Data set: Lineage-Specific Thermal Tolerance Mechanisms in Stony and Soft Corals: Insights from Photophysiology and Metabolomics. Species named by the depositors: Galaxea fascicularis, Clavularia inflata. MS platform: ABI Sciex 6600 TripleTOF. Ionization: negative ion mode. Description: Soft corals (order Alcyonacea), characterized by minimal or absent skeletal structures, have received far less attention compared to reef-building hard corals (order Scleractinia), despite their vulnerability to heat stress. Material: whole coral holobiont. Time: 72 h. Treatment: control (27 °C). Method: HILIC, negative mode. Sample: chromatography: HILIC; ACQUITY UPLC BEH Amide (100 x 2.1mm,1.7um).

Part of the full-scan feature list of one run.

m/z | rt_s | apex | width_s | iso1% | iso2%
101.022 | 207 | 1.5e3 | 13 | - | -
837.329 | 207 | 1.5e3 | 4 | 52 | -
759.376 | 207 | 1.3e4 | 4 | 37 | 13
699.356 | 207 | 1.1e4 | 4 | 41 | -
243.043 | 207 | 1.1e4 | 3 | - | -
216.033 | 207 | 2.2e3 | 4 | - | -
512.331 | 207 | 1.7e3 | 4 | - | -
301.025 | 209 | 1.2e4 | 49 | 33 | -
343.035 | 209 | 2.0e4 | 49 | 39 | -
584.389 | 209 | 1.8e3 | 4 | 26 | -
731.346 | 210 | 2.5e4 | 8 | 40 | -
671.324 | 210 | 2.3e4 | 8 | 40 | -
707.345 | 210 | 2.0e4 | 4 | 35 | -
647.324 | 210 | 1.5e4 | 4 | 35 | 26
685.356 | 210 | 4.8e3 | 4 | 34 | -
625.339 | 210 | 3.6e3 | 4 | - | -
501.023 | 210 | 3.2e3 | 35 | - | -
517.000 | 210 | 3.0e3 | 33 | - | -
191.055 | 210 | 2.8e3 | 3 | - | -
378.998 | 210 | 2.0e3 | 22 | - | -
514.321 | 210 | 7.7e3 | 4 | 28 | -
683.303 | 210 | 1.9e3 | 4 | - | -
753.318 | 210 | 1.6e3 | 6 | 51 | -
485.258 | 212 | 1.5e4 | 5 | 24 | -
666.307 | 212 | 5.9e3 | 4 | 29 | -
484.302 | 212 | 2.9e3 | 4 | - | -
705.329 | 212 | 2.4e3 | 4 | 41 | -
345.034 | 212 | 7.1e3 | 49 | - | -
375.993 | 212 | 1.8e3 | 47 | - | -
394.160 | 213 | 1.2e4 | 4 | 23 | 3
196.028 | 213 | 8.5e3 | 3 | - | -
303.024 | 213 | 4.9e3 | 49 | - | -
709.357 | 213 | 3.1e3 | 3 | - | -
218.005 | 214 | 1.5e4 | 50 | - | -
556.358 | 214 | 2.4e3 | 4 | - | -
374.990 | 215 | 1.5e4 | 48 | - | -
280.048 | 215 | 6.9e3 | 4 | - | -
157.035 | 215 | 4.2e3 | 50 | - | -
220.995 | 215 | 5.5e3 | 49 | - | -
790.519 | 215 | 4.3e3 | 4 | 50 | -
301.091 | 215 | 2.9e3 | 6 | - | -
459.013 | 216 | 2.3e3 | 32 | - | -
378.999 | 216 | 1.9e3 | 23 | - | -
182.048 | 217 | 6.2e3 | 4 | 8 | -
934.485 | 217 | 1.6e3 | 3 | - | -
858.496 | 217 | 2.3e3 | 3 | - | -
187.009 | 218 | 4.3e3 | 3 | 21 | -
344.999 | 218 | 2.5e3 | 3 | 24 | -
329.022 | 218 | 1.6e3 | 4 | - | -
202.987 | 219 | 1.8e3 | 9 | - | -
129.019 | 219 | 1.7e4 | 3 | - | -
174.016 | 219 | 7.4e3 | 3 | - | -
136.076 | 219 | 5.9e3 | 4 | 9 | -
150.042 | 219 | 5.6e3 | 6 | - | -
293.013 | 219 | 3.0e3 | 3 | 14 | -
99.008 | 219 | 2.1e3 | 4 | - | -
312.073 | 219 | 1.8e3 | 3 | - | -
378.995 | 219 | 1.7e3 | 4 | - | -
337.904 | 220 | 1.9e3 | 18 | - | -
119.017 | 220 | 1.7e3 | 25 | - | -
219.004 | 220 | 5.6e3 | 49 | - | -
565.322 | 220 | 3.5e3 | 4 | 26 | -
239.067 | 220 | 1.9e3 | 22 | - | -
266.089 | 220 | 1.5e3 | 5 | - | -
179.082 | 221 | 6.8e3 | 5 | 13 | -
654.287 | 221 | 1.7e3 | 10 | - | -
557.328 | 222 | 1.2e4 | 5 | 28 | -
716.264 | 222 | 6.0e3 | 3 | 76 | -
705.330 | 222 | 3.2e3 | 4 | 38 | 36
687.321 | 222 | 3.1e3 | 4 | 37 | -
324.065 | 222 | 1.9e3 | 6 | 20 | -
647.310 | 223 | 2.1e4 | 4 | 34 | 7
1179.623 | 223 | 1.9e3 | 6 | 80 | 30
643.285 | 224 | 1.5e4 | 3 | 33 | -
280.048 | 224 | 6.2e3 | 3 | - | -
261.124 | 224 | 2.1e3 | 4 | - | -
318.005 | 224 | 2.1e3 | 35 | - | -
792.498 | 226 | 8.7e3 | 3 | 49 | 11
715.257 | 226 | 5.4e3 | 3 | 87 | -
552.326 | 226 | 9.4e3 | 5 | 25 | -
599.316 | 226 | 4.6e3 | 3 | 28 | -
182.012 | 226 | 1.9e3 | 4 | - | -
451.086 | 226 | 1.8e3 | 5 | - | -
1131.624 | 227 | 3.0e3 | 3 | 58 | -
1133.639 | 227 | 2.4e3 | 4 | 50 | 70
1137.677 | 227 | 2.3e3 | 3 | - | -
1071.599 | 227 | 2.3e3 | 3 | 66 | -
1073.620 | 227 | 2.1e3 | 4 | 42 | 55
568.265 | 227 | 2.0e3 | 5 | - | -
570.280 | 227 | 1.8e3 | 6 | - | -
550.311 | 228 | 1.1e4 | 4 | 32 | -
303.064 | 228 | 4.8e3 | 6 | - | -
469.097 | 228 | 3.4e3 | 8 | 27 | -
229.051 | 228 | 2.8e3 | 8 | - | -
384.223 | 228 | 2.1e3 | 6 | - | -
447.222 | 228 | 1.6e3 | 6 | 31 | -
621.271 | 229 | 2.3e3 | 5 | - | -
601.348 | 229 | 1.7e3 | 5 | - | -
896.299 | 229 | 1.5e3 | 4 | - | -
1111.657 | 229 | 2.5e4 | 4 | 57 | 26
1051.636 | 229 | 2.1e4 | 3 | 60 | 20
166.053 | 229 | 1.8e4 | 6 | 7 | 4
228.063 | 229 | 1.6e4 | 5 | - | -
560.195 | 229 | 7.5e3 | 4 | 19 | -
1109.640 | 229 | 6.9e3 | 3 | 51 | -
562.176 | 229 | 6.8e3 | 4 | 24 | 14
106.981 | 229 | 6.6e3 | 6 | - | -
1049.619 | 229 | 6.5e3 | 3 | 42 | -
729.238 | 229 | 5.4e3 | 4 | 27 | 19
368.085 | 229 | 5.4e3 | 6 | 29 | 19
393.135 | 229 | 3.5e3 | 4 | 18 | -
79.957 | 229 | 3.4e3 | 5 | - | -
622.264 | 229 | 3.3e3 | 4 | 25 | -
274.041 | 229 | 3.3e3 | 6 | - | -
395.111 | 229 | 3.1e3 | 4 | 13 | -
727.257 | 229 | 3.1e3 | 4 | 39 | -
265.050 | 229 | 2.9e3 | 7 | - | -
304.053 | 229 | 2.9e3 | 4 | - | -
196.062 | 229 | 2.8e3 | 4 | - | -
691.356 | 229 | 2.6e3 | 4 | 32 | -
702.206 | 229 | 1.8e3 | 4 | 49 | -
384.064 | 229 | 1.7e3 | 5 | - | -
387.223 | 229 | 1.7e3 | 7 | - | -
151.562 | 229 | 1.5e3 | 6 | - | -
182.048 | 230 | 2.7e4 | 6 | 7 | -
647.316 | 230 | 1.3e4 | 3 | 25 | 6
141.016 | 230 | 7.7e3 | 49 | - | -
431.230 | 230 | 7.5e3 | 4 | 26 | -
234.043 | 230 | 5.8e3 | 7 | 11 | -
264.969 | 230 | 5.8e3 | 6 | - | -
627.348 | 230 | 5.4e3 | 4 | - | -
136.991 | 230 | 4.6e3 | 6 | - | -
606.284 | 230 | 4.5e3 | 5 | 32 | -
147.029 | 230 | 3.7e3 | 6 | - | -
216.033 | 230 | 3.0e3 | 7 | - | -
1081.795 | 230 | 2.8e3 | 4 | 39 | -
265.048 | 230 | 2.6e3 | 5 | - | -
619.309 | 230 | 2.4e3 | 6 | - | -
689.335 | 230 | 2.3e3 | 4 | 24 | -
546.278 | 230 | 2.1e3 | 8 | 30 | -
338.076 | 230 | 1.9e3 | 6 | - | -
590.204 | 230 | 1.9e3 | 3 | - | -
177.040 | 230 | 1.8e3 | 6 | - | -
489.254 | 230 | 1.8e3 | 4 | - | -
643.285 | 231 | 1.7e4 | 3 | 31 | 13
1085.642 | 231 | 1.7e4 | 3 | 57 | 20
1083.627 | 231 | 1.3e4 | 3 | 53 | -
1025.621 | 231 | 1.2e4 | 4 | 54 | 15
1023.604 | 231 | 9.8e3 | 4 | 52 | -
227.139 | 231 | 1.7e3 | 8 | - | -
628.365 | 232 | 2.5e4 | 5 | 34 | 6
454.275 | 232 | 3.0e3 | 3 | - | -
259.059 | 232 | 1.9e3 | 6 | - | -
510.317 | 233 | 9.1e3 | 4 | 27 | -
156.982 | 233 | 1.5e3 | 41 | - | -
508.302 | 233 | 1.1e4 | 4 | 22 | -
317.003 | 233 | 8.8e3 | 49 | - | -
681.311 | 234 | 3.4e3 | 3 | 34 | -
509.304 | 234 | 3.0e3 | 4 | - | -
597.301 | 234 | 1.3e4 | 3 | 35 | -
548.295 | 235 | 2.3e4 | 3 | 29 | -
482.286 | 236 | 3.7e3 | 4 | - | -
828.483 | 236 | 2.4e3 | 4 | 46 | -
989.673 | 237 | 3.7e3 | 4 | 66 | 15
571.286 | 238 | 6.9e3 | 3 | - | -
705.331 | 238 | 4.4e3 | 8 | 34 | 11
332.980 | 238 | 3.9e3 | 47 | - | -
401.238 | 239 | 6.8e3 | 5 | 19 | -
319.000 | 240 | 1.9e3 | 5 | - | -
274.993 | 241 | 2.9e3 | 11 | - | -
712.325 | 241 | 1.7e3 | 4 | 40 | -
183.005 | 241 | 1.5e3 | 34 | - | -
268.996 | 241 | 8.4e3 | 3 | - | -
114.936 | 241 | 3.4e3 | 68 | - | -
333.048 | 241 | 1.7e3 | 3 | - | -
259.012 | 242 | 1.4e4 | 3 | 8 | 13
469.096 | 242 | 2.2e3 | 3 | - | -
699.191 | 243 | 1.5e3 | 4 | 53 | -
249.974 | 243 | 1.5e4 | 79 | - | -
594.358 | 243 | 7.3e3 | 2 | 29 | -
116.930 | 243 | 6.1e3 | 28 | - | -
194.905 | 243 | 4.7e3 | 6 | - | -
337.904 | 243 | 3.9e3 | 7 | - | -
339.903 | 243 | 1.9e3 | 7 | - | -
60.993 | 243 | 1.6e3 | 6 | - | -
76.970 | 244 | 3.9e3 | 28 | - | -
560.871 | 244 | 2.0e3 | 8 | - | -
544.274 | 244 | 1.8e3 | 4 | - | -
283.077 | 246 | 1.1e4 | 6 | 7 | -
256.058 | 246 | 5.4e3 | 6 | 6 | 33
220.082 | 246 | 2.6e3 | 7 | - | -
286.176 | 246 | 2.8e3 | 3 | 13 | -
431.227 | 247 | 2.0e3 | 4 | - | -
1097.792 | 249 | 1.8e3 | 3 | 62 | -
222.097 | 250 | 1.7e3 | 6 | - | -
299.003 | 251 | 1.8e3 | 8 | - | -
282.084 | 252 | 1.8e3 | 7 | - | -
284.171 | 253 | 3.4e3 | 4 | - | -
713.303 | 253 | 3.3e3 | 3 | - | -
332.146 | 253 | 1.6e3 | 5 | - | -
